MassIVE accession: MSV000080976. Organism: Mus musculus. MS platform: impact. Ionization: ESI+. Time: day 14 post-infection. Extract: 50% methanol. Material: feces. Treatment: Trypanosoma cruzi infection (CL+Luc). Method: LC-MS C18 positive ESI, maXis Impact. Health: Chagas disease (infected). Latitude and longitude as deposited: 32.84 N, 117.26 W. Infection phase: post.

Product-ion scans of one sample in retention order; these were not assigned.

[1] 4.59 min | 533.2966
85.033 9
95.090 4
121.103 4
126.025 25
135.083 3
144.105 15
145.105 6
149.100 4
162.114 4
163.116 4
201.166 3
211.151 7
219.176 3
229.161 7
247.171 20
349.203 5
354.175 3
372.187 9
407.291 12
408.276 59
409.278 19
533.290 100

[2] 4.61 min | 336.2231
85.033 100
91.058 14
93.075 5
95.090 12
105.073 21
107.089 6
109.107 5
119.088 9
129.074 5
133.068 8
133.105 14
137.064 8
144.105 7
145.105 5
147.121 27
157.051 11
157.102 7
175.115 10
175.151 7
277.144 16
334.231 5
336.219 16

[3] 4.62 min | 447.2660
110.076 5
124.079 6
134.031 4
140.110 6
147.121 3
159.121 3
253.194 5
369.196 4
375.237 100
376.241 18
377.243 3
395.294 5
445.257 3

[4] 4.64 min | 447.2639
110.074 3
124.078 6
136.066 5
140.111 4
159.118 4
253.196 5
271.208 4
375.236 100
376.240 20
377.243 3
445.257 3
447.258 84

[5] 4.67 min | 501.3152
86.101 8
98.101 29
116.074 21
120.084 3
126.026 8
132.084 15
134.099 16
147.120 3
159.120 3
217.173 50
218.175 9
229.156 9
245.167 100
246.170 19
273.162 39
274.165 11
319.241 3
337.253 6
345.146 7
462.275 5
463.269 5
499.314 3

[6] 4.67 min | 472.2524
85.032 3
121.103 3
145.106 4
147.122 5
149.099 3
166.089 3
180.105 9
269.131 5
287.140 31
288.144 5
329.152 5
330.139 5
331.139 3
345.145 100
346.149 19
347.162 28
348.166 7
351.185 4
355.261 3
412.225 9
469.317 3
470.318 4

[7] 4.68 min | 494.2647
126.025 15
130.069 5
149.099 5
155.089 6
159.121 4
197.135 5
199.151 5
208.067 6
209.136 29
210.141 5
227.143 7
333.221 10
351.233 14
419.262 88
420.264 27
421.267 5
462.269 5
476.246 12
477.252 4
491.283 100
492.286 43
492.348 5

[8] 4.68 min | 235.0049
125.006 5
135.084 7
164.017 15
174.108 5
235.002 100

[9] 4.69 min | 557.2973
85.033 8
119.089 6
126.025 18
133.105 4
137.063 8
144.104 14
145.105 7
148.007 26
157.053 5
162.114 5
250.145 4
267.171 5
288.195 5
373.200 9
431.293 10
432.276 44
433.279 14
498.214 8
536.235 8
554.247 59
555.250 24
557.289 100

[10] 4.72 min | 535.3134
85.033 9
121.104 9
126.025 33
133.104 5
135.120 4
137.099 7
144.105 11
147.119 6
148.007 8
213.166 6
231.177 7
249.187 29
250.189 5
351.218 5
374.200 6
409.307 13
410.291 72
411.295 21
462.268 9
463.280 4
484.252 4
535.306 100

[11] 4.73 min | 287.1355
85.032 58
91.059 12
95.092 8
100.010 8
105.075 12
119.089 15
131.092 9
133.104 9
144.101 16
147.119 8
159.121 9
161.137 9
162.115 49
163.972 51
175.078 9
181.982 100
199.992 90
201.987 11
203.104 13
218.004 12
254.003 9
275.132 8

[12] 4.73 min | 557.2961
126.025 7
144.104 11
148.007 72
192.105 24
288.195 16
305.186 10
333.182 5
372.215 7
373.199 22
374.204 6
396.184 15
428.206 12
432.276 21
433.281 7
498.213 25
499.215 7
500.215 5
518.227 5
536.235 13
537.235 5
554.246 100
555.249 49

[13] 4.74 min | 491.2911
137.062 7
149.099 9
245.155 8
258.188 10
287.163 14
304.192 8
349.166 8
351.184 9
367.130 79
368.137 42
369.141 10
369.173 10
369.193 11
372.264 12
387.181 13
405.196 18
419.262 100
420.264 21
423.205 11
469.213 9
487.224 8
489.316 12

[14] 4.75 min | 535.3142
85.032 6
121.105 6
126.025 19
137.099 4
144.105 6
147.120 5
148.007 5
162.116 3
213.166 4
231.176 3
249.187 19
250.191 3
374.202 3
409.305 7
410.292 42
411.294 11
462.268 5
463.288 25
464.290 7
484.249 3
533.303 3
535.307 100

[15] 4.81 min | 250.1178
134.049 48
165.027 14
167.028 6
182.052 100
183.057 6
184.048 3
194.052 6

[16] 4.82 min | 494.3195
134.064 14
159.119 12
161.062 13
165.058 18
174.093 15
245.157 31
258.187 26
287.165 47
304.193 15
312.198 100
313.186 38
330.208 55
331.083 18
331.212 20
367.131 27
368.134 14
376.214 25
397.274 12
412.285 19
419.260 15
491.281 27
492.283 17

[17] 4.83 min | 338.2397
79.059 8
81.072 15
84.087 6
85.033 100
91.058 7
93.074 16
95.090 13
107.088 13
109.104 10
121.104 9
131.085 6
135.126 12
137.062 20
137.100 6
144.084 49
145.091 6
145.106 13
149.136 29
157.054 9
159.120 9
177.132 11
279.162 38

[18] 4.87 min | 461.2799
389.251 100
390.255 23

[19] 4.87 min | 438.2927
85.033 48
123.047 91
124.050 9
131.073 13
137.063 5
144.105 12
145.107 3
149.062 5
163.077 13
177.093 3
249.187 23
250.190 4
277.181 100
278.185 21
295.194 5
311.140 6
315.197 3
379.213 21
380.214 5
381.317 6
382.319 3

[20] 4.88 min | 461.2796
389.252 100
390.255 23

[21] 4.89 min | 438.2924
85.032 52
103.078 6
123.047 100
124.051 10
131.073 37
137.064 5
144.047 7
144.105 17
149.062 5
159.119 5
163.078 14
249.187 29
253.197 6
277.182 90
278.185 20
281.228 5
311.139 6
379.213 20
380.217 7
381.317 11
382.317 5
399.328 5

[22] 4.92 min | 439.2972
85.033 63
103.080 28
123.047 98
131.074 100
132.079 8
137.063 74
144.047 9
144.105 17
151.078 11
163.077 10
177.057 6
177.093 8
231.116 8
247.121 6
249.186 23
277.182 95
278.185 17
308.071 27
311.142 6
351.088 13
379.211 19
382.321 6

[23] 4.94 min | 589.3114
299.141 25
300.144 4
301.155 4
333.185 7
343.166 9
344.172 4
346.193 10
348.208 21
349.212 5
392.198 13
393.202 3
405.205 6
406.213 19
407.216 5
421.237 19
422.239 7
447.216 7
464.219 99
465.225 87
466.233 100
467.237 23
468.241 3

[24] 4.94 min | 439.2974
85.032 39
103.079 31
123.047 94
131.073 100
137.063 77
144.105 12
147.120 11
151.077 25
163.078 26
171.121 8
177.057 14
180.104 11
249.188 16
277.182 85
278.184 16
308.070 41
325.109 8
351.088 24
379.211 12
382.326 8
422.161 8
439.292 30

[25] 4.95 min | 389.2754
105.073 20
107.089 20
119.089 27
131.089 14
133.104 31
135.120 17
145.104 23
147.120 49
159.120 30
161.135 47
199.150 16
207.140 25
211.150 20
213.166 23
247.173 21
259.172 17
261.186 25
353.250 25
355.265 100
356.270 18
373.277 16
387.169 16

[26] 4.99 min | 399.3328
95.089 16
105.074 17
107.089 23
109.105 22
119.089 20
121.104 15
133.105 24
143.089 13
145.104 36
147.120 26
157.105 19
159.119 37
161.136 20
171.120 20
173.135 14
199.150 19
201.166 14
213.166 44
227.182 21
255.213 25
381.316 100
382.320 30

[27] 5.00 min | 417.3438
107.090 26
109.105 21
119.088 21
133.103 23
145.104 43
147.120 28
159.120 52
161.135 22
171.119 32
173.136 29
185.134 22
199.152 25
201.166 22
213.165 43
227.183 35
253.199 33
255.210 38
302.142 37
381.316 100
382.320 35
399.328 63
400.326 21

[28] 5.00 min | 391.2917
107.089 42
119.088 44
133.104 71
145.103 29
147.120 81
159.119 53
161.135 61
173.135 35
175.150 28
207.141 45
211.149 29
213.166 26
227.146 26
245.154 34
247.170 27
261.187 30
353.249 49
354.255 27
355.265 100
356.266 28
371.257 27
373.274 28

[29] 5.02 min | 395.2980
70.070 28
109.105 23
147.083 52
151.079 47
161.099 28
163.078 53
171.119 23
175.078 39
175.114 40
185.099 23
189.093 26
203.109 29
227.181 35
245.192 58
255.175 31
273.186 57
330.244 96
331.247 23
359.271 90
360.258 51
377.281 100
378.284 24

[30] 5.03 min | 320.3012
81.075 7
91.059 76
92.062 7
95.090 5
105.071 4
107.088 8
145.101 4
148.077 5
161.133 4
185.106 4
187.149 4
228.202 4
228.235 100
229.235 7
256.147 3

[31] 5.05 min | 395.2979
70.071 21
81.074 21
109.104 23
123.119 22
147.083 63
151.078 47
157.104 24
161.099 26
163.078 50
175.078 43
175.114 43
203.108 26
227.180 25
245.192 48
255.176 32
273.186 55
330.244 100
331.247 21
359.270 82
360.258 42
377.281 91
378.282 23

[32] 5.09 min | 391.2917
105.073 11
107.089 12
119.089 14
121.105 15
131.089 11
133.104 21
135.120 26
145.104 21
147.120 35
149.135 15
159.120 60
161.135 36
173.135 23
175.150 13
177.130 15
185.135 13
195.141 14
199.151 19
213.165 17
337.253 25
355.264 100
356.267 27

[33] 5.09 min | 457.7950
85.032 7
95.089 7
107.089 7
109.105 12
121.104 11
131.073 18
133.104 9
135.120 7
145.105 6
147.119 12
149.099 36
159.121 12
161.136 9
337.257 6
355.262 19
389.252 100
390.255 14
409.201 7
413.250 6
431.263 10
445.206 11
447.239 14

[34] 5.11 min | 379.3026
123.120 13
129.073 13
147.084 37
151.078 27
157.104 14
161.099 19
163.078 35
175.078 33
175.114 21
185.098 16
189.093 13
189.130 12
203.109 17
227.181 17
245.192 38
255.176 21
273.187 38
290.214 16
344.260 97
345.263 21
361.287 100
362.289 20

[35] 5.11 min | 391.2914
107.089 13
109.105 13
119.089 15
121.104 15
133.104 25
135.120 25
145.104 18
147.119 36
149.135 15
157.104 11
159.120 56
161.135 36
173.135 23
175.150 12
177.130 16
185.135 17
195.141 12
199.151 17
213.166 23
337.254 31
355.265 100
356.268 28

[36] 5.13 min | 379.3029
81.074 16
129.073 15
135.084 15
147.083 45
151.078 29
157.104 16
161.099 22
163.078 38
175.078 33
175.114 25
185.099 16
189.094 15
203.109 19
227.182 19
245.192 38
255.176 20
273.187 42
290.213 15
344.260 100
345.263 21
361.287 96
362.288 19

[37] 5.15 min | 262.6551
93.074 19
105.074 21
119.090 14
131.088 18
133.105 17
143.088 15
145.106 15
157.019 18
159.120 15
173.096 19
182.100 16
186.099 15
191.103 41
195.104 19
200.109 21
205.108 25
214.113 52
217.076 19
223.119 100
224.127 14
232.124 92
241.129 32

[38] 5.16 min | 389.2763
105.073 23
119.088 26
133.105 46
135.120 33
143.088 24
145.104 45
147.120 40
157.104 36
159.120 77
161.136 34
173.135 23
185.136 31
197.135 27
199.151 32
213.166 28
227.146 26
245.156 30
317.228 30
335.238 73
353.249 100
355.265 83
371.259 26

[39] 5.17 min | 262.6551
91.058 12
93.073 17
119.089 15
145.105 20
157.021 12
164.087 13
173.093 25
175.033 14
182.098 25
184.096 14
191.102 22
195.105 17
196.104 16
199.066 16
200.110 23
205.111 23
214.113 76
215.121 15
217.075 19
223.119 94
232.124 100
241.130 43

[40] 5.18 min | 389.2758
105.073 26
107.089 27
109.104 30
133.105 47
135.120 43
145.104 49
147.120 57
149.135 26
157.104 36
159.120 78
161.135 35
173.135 29
185.135 31
197.134 30
199.150 35
213.166 28
227.146 27
245.156 26
335.238 62
353.249 100
355.264 96
371.259 31

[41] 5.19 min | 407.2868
133.105 11
145.104 22
147.121 17
157.105 16
159.119 18
185.133 11
197.135 20
199.150 22
213.166 55
225.165 13
227.144 14
231.176 14
243.140 46
245.155 17
307.244 53
308.247 11
325.254 19
335.238 32
336.241 12
353.250 100
354.253 30
371.259 38

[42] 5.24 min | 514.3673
103.079 13
112.116 4
117.095 4
131.074 69
132.077 5
146.101 3
189.115 5
259.183 17
260.187 3
287.179 5
447.294 100
512.273 4

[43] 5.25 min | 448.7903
121.104 4
124.080 7
133.106 4
135.119 6
140.110 8
145.104 5
147.120 6
159.120 8
161.136 4
195.140 4
253.193 5
337.254 5
355.266 26
356.267 6
410.257 4
411.222 9
429.233 35
430.239 8
437.277 4
446.277 12
446.779 5
447.243 100

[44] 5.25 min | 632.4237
159.121 6
161.135 5
337.253 5
355.265 37
356.268 12
373.277 14
374.277 3
410.259 6
419.264 4
428.268 3
429.231 11
437.278 3
446.279 4
446.784 4
447.243 35
448.247 9
465.253 14
466.258 4
483.264 5
623.410 3
623.910 3
632.414 100

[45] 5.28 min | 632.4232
159.120 5
161.134 6
337.257 11
353.251 5
355.265 49
356.269 15
373.274 16
391.285 6
410.261 5
419.260 7
429.233 17
430.238 5
445.226 5
446.281 7
447.243 40
448.246 13
463.244 5
465.252 19
466.254 6
483.261 7
614.404 6
632.414 100

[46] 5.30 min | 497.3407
103.078 14
126.025 10
131.073 65
135.121 9
145.104 14
149.099 100
149.134 11
150.101 13
159.121 18
161.139 9
175.115 17
189.129 37
203.146 10
335.153 9
339.270 10
351.166 11
355.264 12
383.296 36
435.249 9
464.283 23
465.252 10
466.249 10

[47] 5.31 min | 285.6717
95.089 13
98.980 10
105.073 17
107.090 9
109.105 9
133.104 9
145.104 10
147.120 12
159.119 15
161.136 9
183.087 9
187.092 9
190.096 9
196.097 12
197.111 14
200.114 15
203.104 9
206.116 42
215.122 91
224.127 100
233.132 38
269.107 11

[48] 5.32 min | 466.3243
85.033 55
123.047 100
124.051 10
133.104 3
137.062 6
144.104 15
145.106 3
149.063 4
159.120 6
163.079 8
277.219 22
278.221 4
305.213 95
306.216 21
323.224 3
355.267 8
407.243 18
408.247 6
429.232 10
446.280 4
447.242 29
448.247 6

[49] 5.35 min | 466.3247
85.033 53
86.037 4
123.047 100
124.050 8
137.063 6
144.104 13
145.105 4
147.120 4
159.119 7
163.078 7
277.218 21
278.224 4
305.212 82
306.215 22
355.264 10
407.243 20
408.244 6
429.231 10
437.275 4
446.280 4
447.241 37
448.246 9

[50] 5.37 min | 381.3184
72.086 14
123.083 12
135.083 26
147.083 11
149.099 14
151.078 64
152.080 10
163.079 64
164.079 13
165.093 17
175.113 14
177.094 12
229.197 10
247.208 21
257.191 21
275.203 40
292.229 30
346.276 100
347.279 22
363.302 95
364.305 23
381.313 13

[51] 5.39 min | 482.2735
86.101 10
120.084 5
132.085 5
158.100 22
160.079 8
161.137 4
162.115 11
169.136 10
176.109 51
177.113 7
188.146 22
241.156 7
245.168 14
279.172 7
289.193 50
290.196 13
317.180 27
318.189 5
335.190 100
336.194 17
353.200 61
354.203 12

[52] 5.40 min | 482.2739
86.101 11
120.084 6
158.099 17
160.079 5
162.115 17
169.136 8
169.171 4
176.110 37
177.112 7
188.145 14
241.158 14
245.167 9
279.174 5
289.193 28
290.198 7
317.182 29
318.184 4
335.190 100
336.194 17
337.197 4
353.202 64
354.203 8

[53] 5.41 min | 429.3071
85.032 44
95.089 35
105.074 43
107.090 35
121.105 40
131.089 41
133.105 66
145.103 89
147.120 76
149.137 33
157.102 38
159.120 100
161.135 51
199.151 35
255.214 38
325.238 42
349.222 38
355.267 55
373.272 37
389.272 52
411.289 33
413.306 36

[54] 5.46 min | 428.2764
85.033 7
107.089 3
119.089 3
133.104 3
145.104 5
147.120 6
159.120 6
161.136 4
199.151 5
213.165 8
227.182 4
245.156 8
247.171 5
261.186 4
287.223 4
337.254 5
355.265 100
356.268 25
357.271 3
373.275 13
393.210 3
411.222 10

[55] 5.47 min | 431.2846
85.033 26
133.104 6
144.105 6
145.104 8
147.120 10
159.120 9
161.136 5
199.151 8
213.166 9
223.208 7
227.182 6
245.156 7
287.223 17
325.240 9
355.265 100
356.268 40
357.270 9
373.276 7
393.211 12
411.222 36
412.224 14
429.232 44

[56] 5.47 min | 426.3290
145.104 5
147.120 5
159.120 5
161.135 4
199.151 4
213.166 6
227.182 4
245.155 7
247.171 5
261.187 4
273.186 3
337.254 4
355.264 100
356.268 26
373.275 11
393.212 3
411.222 10

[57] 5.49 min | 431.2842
85.033 10
133.105 3
145.104 5
147.119 5
159.120 5
161.135 3
199.151 4
213.166 5
227.182 3
245.155 3
247.171 3
287.222 5
325.237 3
355.264 49
356.267 21
357.271 5
373.273 3
393.211 6
411.221 16
412.224 5
429.232 22
431.278 100

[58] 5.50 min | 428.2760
85.033 4
107.089 3
145.104 5
147.120 6
159.120 5
161.135 4
199.150 5
213.166 8
227.181 4
245.156 7
247.172 5
254.205 4
259.171 3
261.186 4
337.253 5
355.264 100
356.268 24
357.270 3
373.275 10
411.222 9

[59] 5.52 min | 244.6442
81.073 16
91.058 25
93.074 19
97.971 34
105.074 36
107.088 39
119.089 19
133.104 16
145.104 27
159.120 28
169.073 19
170.080 41
175.031 19
183.089 16
197.110 32
203.061 23
203.104 19
206.118 26
215.121 24
217.079 16
224.127 100
233.132 21

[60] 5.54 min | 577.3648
289.192 5
505.335 100
506.338 27
507.342 5
